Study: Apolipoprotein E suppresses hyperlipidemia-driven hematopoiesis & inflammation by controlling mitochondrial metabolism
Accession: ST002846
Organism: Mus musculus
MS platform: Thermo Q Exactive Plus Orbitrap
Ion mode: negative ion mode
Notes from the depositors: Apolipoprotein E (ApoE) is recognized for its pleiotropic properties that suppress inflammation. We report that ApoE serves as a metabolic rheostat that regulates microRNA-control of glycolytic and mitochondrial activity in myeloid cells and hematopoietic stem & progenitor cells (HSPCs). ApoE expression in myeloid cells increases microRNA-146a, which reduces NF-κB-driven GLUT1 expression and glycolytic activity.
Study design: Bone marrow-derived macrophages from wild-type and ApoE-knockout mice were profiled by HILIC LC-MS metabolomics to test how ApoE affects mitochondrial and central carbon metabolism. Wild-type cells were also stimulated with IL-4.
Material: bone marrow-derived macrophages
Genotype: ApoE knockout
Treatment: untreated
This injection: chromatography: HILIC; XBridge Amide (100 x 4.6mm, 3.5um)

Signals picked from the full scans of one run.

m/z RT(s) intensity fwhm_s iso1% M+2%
263.0972 542 5.3e5 17 23 -
277.0333 542 5.1e5 14 - -
533.0084 542 4.1e5 12 15 29
171.0665 542 3.0e5 14 - -
314.9803 542 2.8e5 25 - -
179.0470 542 2.5e5 13 - -
133.0525 542 2.2e5 12 - -
375.0106 542 2.0e5 12 - -
410.9874 542 1.4e5 12 - -
168.9912 542 1.1e5 12 - -
281.1083 542 9.9e4 15 - -
62.0213 542 7.4e4 69 - -
728.9668 542 6.7e4 7 - -
510.9340 542 6.6e4 13 - -
314.9892 542 5.3e4 10 - -
127.0766 542 4.3e4 15 - -
157.0456 544 3.2e5 15 - -
217.0116 544 3.0e5 19 - -
313.0101 544 1.4e5 13 - -
178.9685 544 7.7e4 7 - -
227.2016 544 6.0e4 13 - -
169.0873 544 6.0e4 8 - -
315.0073 544 5.8e4 13 - -
149.9945 544 5.3e4 17 - -
85.0299 545 7.1e5 17 - -
179.0644 545 4.2e5 12 - -
179.0499 545 3.0e5 15 27 -
222.0620 545 2.4e5 17 - -
89.0276 545 1.7e5 12 - -
68.0142 545 1.5e5 91 - -
119.0395 545 1.4e5 10 - -
239.0899 545 1.3e5 8 - -
83.0142 545 1.2e5 17 - -
72.0173 545 1.2e5 14 - -
87.0454 545 1.1e5 12 - -
97.0288 545 9.7e4 15 - -
195.0874 545 8.4e4 47 - -
215.0926 545 7.4e4 13 - -
178.5633 545 7.3e4 10 - -
139.0513 545 7.3e4 17 - -
